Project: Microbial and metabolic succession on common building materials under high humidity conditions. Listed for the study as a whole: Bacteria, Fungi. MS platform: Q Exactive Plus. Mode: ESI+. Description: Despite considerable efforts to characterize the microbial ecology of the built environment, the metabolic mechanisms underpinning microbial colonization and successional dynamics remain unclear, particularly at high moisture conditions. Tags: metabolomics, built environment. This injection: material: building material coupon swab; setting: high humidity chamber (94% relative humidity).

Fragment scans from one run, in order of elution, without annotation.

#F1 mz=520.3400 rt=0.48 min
60.0823  0.16
86.0981  0.49
104.1087  1.00
125.0014  0.24
184.0754  0.99
520.3438  0.08

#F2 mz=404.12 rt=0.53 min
149.0467  1.00
150.0465  0.26
151.0260  0.41
151.0429  0.13
152.0267  0.09
153.0233  0.05
167.0573  0.10
169.0370  0.07
360.2408  0.41
361.2433  0.37
362.2411  0.15

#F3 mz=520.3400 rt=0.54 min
60.0824  0.23
71.0744  0.06
86.0981  0.55
104.1087  1.00
125.0014  0.27
184.0756  0.76

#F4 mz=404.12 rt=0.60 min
149.0467  1.00
150.0464  0.26
151.0261  0.65
151.0432  0.15
152.0251  0.18
153.0228  0.10
167.0577  0.09
169.0366  0.11
360.2413  0.24
361.2433  0.27
362.2421  0.05

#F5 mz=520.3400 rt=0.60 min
60.0824  0.32
71.0746  0.08
86.0981  0.74
104.1088  1.00
125.0016  0.38
184.0756  0.81
520.3466  0.08

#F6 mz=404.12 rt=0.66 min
73.0484  0.04
149.0467  1.00
150.0468  0.36
151.0255  0.51
151.0441  0.15
152.0260  0.17
153.0230  0.07
167.0573  0.07
169.0369  0.08
360.2409  0.34
361.2432  0.43
362.2424  0.22

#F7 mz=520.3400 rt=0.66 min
60.0823  0.13
86.0980  0.63
89.9757  0.06
98.9859  0.05
104.1087  0.98
105.1032  0.05
125.0017  0.26
163.9698  0.06
177.8473  0.05
184.0752  1.00
217.1874  0.07
239.0163  0.06
345.0680  0.06
382.2001  0.07

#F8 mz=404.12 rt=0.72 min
149.0466  1.00
150.0472  0.21
151.0261  0.61
151.0437  0.15
152.0254  0.07
153.0239  0.08
167.0582  0.08
169.0365  0.08
313.3611  0.04
360.2411  0.41
361.2441  0.25
385.2620  0.04

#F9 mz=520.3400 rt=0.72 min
60.0824  0.23
71.0747  0.07
86.0982  0.69
98.9859  0.05
104.1088  0.94
125.0017  0.33
184.0756  1.00
520.3455  0.04

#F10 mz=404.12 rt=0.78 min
149.0467  1.00
150.0468  0.30
151.0261  0.50
151.0439  0.19
152.0264  0.16
153.0234  0.06
169.0370  0.06
360.2407  0.24
361.2438  0.29
362.2423  0.12

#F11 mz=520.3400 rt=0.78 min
60.0824  0.19
86.0982  0.55
104.1088  0.79
125.0017  0.29
184.0756  1.00

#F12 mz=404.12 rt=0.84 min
89.9772  0.05
113.8766  0.05
149.0468  1.00
150.0463  0.24
151.0257  0.34
151.0439  0.07
152.0263  0.05
167.0576  0.06
169.0370  0.08
206.9109  0.04
360.2394  0.33
361.2431  0.40
362.2411  0.15

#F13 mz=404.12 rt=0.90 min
72.8792  0.06
80.9865  0.05
89.9754  0.05
149.0468  1.00
150.0460  0.34
151.0259  0.66
151.0439  0.21
152.0265  0.10
153.0228  0.09
169.0366  0.07
328.6947  0.05
360.2403  0.31
361.2428  0.37
362.2430  0.05

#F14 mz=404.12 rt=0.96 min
149.0468  1.00
150.0464  0.26
151.0260  0.42
151.0441  0.17
152.0256  0.10
153.0234  0.05
167.0571  0.10
360.2405  0.50
361.2427  0.37
362.2417  0.14

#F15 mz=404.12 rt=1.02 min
89.9785  0.04
149.0468  1.00
150.0464  0.36
151.0262  0.59
151.0440  0.19
152.0269  0.15
153.0235  0.08
167.0579  0.07
169.0370  0.07
360.2429  0.18
361.2448  0.15

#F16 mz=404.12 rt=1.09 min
149.0468  1.00
150.0477  0.31
151.0259  0.40
151.0433  0.24
152.0263  0.12
153.0228  0.06
167.0578  0.10
169.0371  0.05
360.2405  0.30
361.2440  0.36
362.2407  0.14

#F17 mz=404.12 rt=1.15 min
149.0465  1.00
150.0465  0.36
151.0258  0.49
151.0445  0.12
152.0260  0.16
153.0235  0.05
167.0574  0.13
360.2410  0.36
361.2424  0.29
362.2422  0.06

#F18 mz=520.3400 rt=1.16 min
60.0823  0.11
72.8833  0.05
73.0484  0.06
75.0279  0.05
86.0983  0.58
102.0752  0.05
104.1089  0.71
113.8748  0.05
125.0021  0.34
184.0756  1.00
318.2892  0.06
397.0662  0.06
455.5355  0.08
464.1879  0.06

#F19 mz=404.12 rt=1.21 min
149.0469  1.00
150.0467  0.27
151.0262  0.48
151.0433  0.14
152.0257  0.10
153.0235  0.08
167.0576  0.09
169.0372  0.06
360.2416  0.28
361.2433  0.27
362.2405  0.10

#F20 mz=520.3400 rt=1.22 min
60.0824  0.11
75.0276  0.08
86.0982  0.61
104.1089  0.60
119.9907  0.06
125.0022  0.25
142.1653  0.06
184.0754  1.00
227.1269  0.07
421.8009  0.07
455.4613  0.07
455.5188  0.09
478.6832  0.07
508.2000  0.07

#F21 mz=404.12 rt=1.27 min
149.0467  1.00
150.0465  0.35
151.0261  0.41
151.0430  0.21
152.0270  0.11
153.0234  0.09
167.0576  0.14
169.0370  0.04
360.2412  0.31
361.2433  0.45
362.2416  0.15

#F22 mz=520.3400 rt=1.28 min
60.0822  0.21
71.0744  0.05
73.0485  0.05
75.0276  0.06
86.0982  0.66
104.1087  0.87
125.0014  0.36
149.0484  0.06
184.0755  1.00
259.9404  0.05
285.0845  0.06
455.4929  0.06
478.0288  0.07
478.4750  0.07

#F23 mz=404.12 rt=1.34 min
149.0469  1.00
150.0465  0.29
151.0261  0.66
151.0443  0.17
152.0260  0.22
153.0232  0.07
167.0578  0.08
169.0367  0.07
360.2433  0.24
361.2427  0.28
362.2388  0.05

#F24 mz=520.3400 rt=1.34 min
56.9663  0.31
60.0823  0.09
71.0744  0.06
72.8813  0.08
75.0276  0.31
86.0982  0.52
104.1088  0.62
113.8773  0.08
125.0015  0.30
149.0470  0.51
184.0754  1.00
295.1986  0.12
313.2077  0.12
442.7597  0.09

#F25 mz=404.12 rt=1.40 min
149.0468  1.00
150.0466  0.30
151.0259  0.50
151.0439  0.15
152.0266  0.12
167.0582  0.10
169.0371  0.04
360.2408  0.27
361.2432  0.25
362.2416  0.12

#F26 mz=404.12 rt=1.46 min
149.0467  1.00
150.0469  0.30
151.0259  0.42
151.0439  0.21
152.0260  0.15
153.0235  0.04
167.0572  0.14
169.0374  0.06
238.1844  0.05
301.2599  0.04
360.2421  0.24
361.2445  0.42
362.2420  0.15

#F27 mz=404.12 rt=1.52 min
113.8764  0.04
149.0468  1.00
150.0471  0.27
151.0261  0.40
151.0438  0.12
152.0263  0.07
153.0233  0.05
167.0579  0.06
169.0375  0.04
360.2411  0.29
361.2414  0.31
362.2429  0.13

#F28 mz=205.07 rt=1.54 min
60.0824  0.13
85.0301  1.00
86.0334  0.08

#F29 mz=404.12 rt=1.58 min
149.0468  1.00
150.0466  0.25
151.0261  0.50
151.0441  0.16
152.0263  0.05
153.0232  0.07
167.0581  0.05
360.2405  0.31
361.2424  0.40
362.2402  0.08

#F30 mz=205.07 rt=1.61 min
60.0824  0.16
85.0302  1.00
86.0335  0.08

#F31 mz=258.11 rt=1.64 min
50.8974  0.05
64.8890  0.08
64.8927  0.05
70.0667  0.05
70.9034  0.06
75.0276  0.26
81.0538  0.06
82.0615  0.05
82.0662  0.07
89.9763  0.07
96.0461  1.00
190.9004  0.06

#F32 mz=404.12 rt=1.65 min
149.0466  1.00
150.0465  0.36
151.0260  0.51
151.0432  0.26
152.0258  0.16
153.0232  0.10
167.0577  0.12
169.0377  0.04
360.2410  0.25
361.2428  0.31
362.2398  0.16

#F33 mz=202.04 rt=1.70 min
72.0824  0.04
100.0775  1.00
114.0931  0.08
126.0934  0.12
143.1197  0.05

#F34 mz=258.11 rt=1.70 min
75.0277  0.23
80.8781  0.05
81.0593  0.05
89.9758  0.05
96.0462  1.00
107.9849  0.05
108.0468  0.05
115.9735  0.05
176.7832  0.05

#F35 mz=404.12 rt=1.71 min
149.0467  1.00
150.0471  0.22
151.0258  0.49
151.0439  0.13
152.0268  0.14
153.0229  0.05
167.0581  0.12
360.2404  0.27
361.2440  0.21
362.2404  0.05

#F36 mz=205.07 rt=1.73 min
60.0823  0.14
85.0302  1.00

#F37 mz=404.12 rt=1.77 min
149.0468  1.00
150.0464  0.27
151.0259  0.46
151.0433  0.16
152.0263  0.12
153.0224  0.07
167.0571  0.13
169.0373  0.09
360.2412  0.30
361.2440  0.29
362.2422  0.10

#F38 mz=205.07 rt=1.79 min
60.0823  0.18
85.0301  1.00

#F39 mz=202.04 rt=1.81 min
70.0668  0.11
84.0825  0.09
100.0774  1.00
114.0933  0.11
126.0932  0.10
143.1200  0.09

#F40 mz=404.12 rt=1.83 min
149.0466  1.00
150.0466  0.27
151.0259  0.49
151.0431  0.15
152.0252  0.13
153.0228  0.07
167.0571  0.13
169.0368  0.06
360.2411  0.30
361.2418  0.28
362.2405  0.14

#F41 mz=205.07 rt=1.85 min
60.0823  0.14
85.0301  1.00
86.0335  0.06

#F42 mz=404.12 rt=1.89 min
149.0467  1.00
150.0467  0.26
151.0262  0.47
151.0433  0.23
152.0263  0.10
153.0233  0.06
167.0578  0.08
169.0371  0.07
360.2416  0.21
361.2437  0.29
362.2400  0.15

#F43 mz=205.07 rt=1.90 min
60.0823  0.13
85.0302  1.00

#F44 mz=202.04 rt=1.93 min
70.0669  0.07
72.0825  0.10
84.0825  0.11
100.0775  1.00
108.0463  0.07
114.0932  0.13
126.0931  0.08
143.1199  0.09

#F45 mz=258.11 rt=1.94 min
70.0668  0.16
96.0462  1.00

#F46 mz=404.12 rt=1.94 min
149.0468  1.00
150.0467  0.37
151.0259  0.52
151.0431  0.20
152.0254  0.16
153.0221  0.12
167.0574  0.12
169.0368  0.06
360.2413  0.27
361.2429  0.39
362.2404  0.14

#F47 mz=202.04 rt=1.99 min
70.0668  0.10
72.0825  0.15
80.0512  0.07
84.0825  0.21
85.0151  0.04
86.0981  0.13
100.0775  1.00
108.0462  0.34
114.0932  0.28
116.0724  0.05
126.0931  0.10
143.1197  0.23

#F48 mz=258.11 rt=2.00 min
70.0668  0.28
84.0461  0.07
84.0823  0.04
85.0299  0.06
96.0462  1.00
112.0524  0.09
126.0677  0.05
168.0674  0.06
187.1103  0.08

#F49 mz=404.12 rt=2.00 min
149.0469  1.00
150.0470  0.36
151.0261  0.58
151.0434  0.18
152.0256  0.19
153.0230  0.12
167.0576  0.13
169.0368  0.11
360.2413  0.25
361.2428  0.45
362.2403  0.19

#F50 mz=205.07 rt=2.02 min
60.0823  0.15
85.0301  1.00

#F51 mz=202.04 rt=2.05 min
70.0667  0.28
72.0824  0.30
80.0512  0.10
84.0824  0.32
85.0151  0.11
86.0980  0.36
89.9774  0.07
100.0775  1.00
108.0462  0.94
109.0496  0.06
114.0930  0.50
116.0722  0.08
131.0573  0.09
143.1198  0.40

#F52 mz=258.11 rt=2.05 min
60.0823  0.06
86.0982  0.15
96.0461  0.12
104.1088  1.00
125.0016  0.18
184.0761  0.10
258.1122  0.08

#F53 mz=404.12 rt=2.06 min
70.0668  0.15
84.0825  0.12
104.1086  0.14
112.0522  0.16
149.0469  1.00
150.0471  0.33
151.0262  0.53
151.0431  0.18
152.0258  0.16
167.0582  0.14
169.0374  0.11
360.2414  0.40
361.2436  0.43
362.2411  0.17

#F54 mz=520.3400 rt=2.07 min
56.9664  0.08
70.0668  0.41
72.0824  0.21
75.0278  0.14
84.0461  0.23
84.0825  0.13
86.0982  0.26
104.1088  1.00
112.0524  0.08
129.1047  0.08
149.0471  0.22
222.9903  0.11
236.0822  0.19
296.0687  0.07

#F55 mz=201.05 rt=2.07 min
58.0665  0.08
70.0667  0.08
72.0822  0.04
80.0513  0.18
96.0461  0.05
98.9770  0.05
108.0461  1.00
145.0367  0.08
154.0992  0.04

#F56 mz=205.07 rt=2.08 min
60.0822  0.16
85.0301  1.00

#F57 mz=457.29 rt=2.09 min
60.0822  0.10
70.0667  0.19
86.0982  0.13
104.1087  1.00
112.0523  0.12

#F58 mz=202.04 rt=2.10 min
70.0667  0.42
72.0825  0.24
80.0511  0.22
84.0825  0.44
85.0151  0.34
86.0982  0.54
98.9772  0.16
100.0775  0.81
108.0461  1.00
114.0933  0.40
116.0727  0.22
142.0884  0.19
143.1198  0.25
175.0840  0.10

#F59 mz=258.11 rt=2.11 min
60.0823  0.11
86.0981  0.17
104.1087  1.00
125.0014  0.20
184.0756  0.04
258.1134  0.17

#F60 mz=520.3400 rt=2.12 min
70.0667  0.27
72.0822  0.11
84.0462  0.10
84.0823  0.10
86.0981  0.19
98.9771  0.13
104.1087  1.00
105.1121  0.05
112.0526  0.06
113.8765  0.05
185.0264  0.05
258.1131  0.12
296.0693  0.06
368.0881  0.15
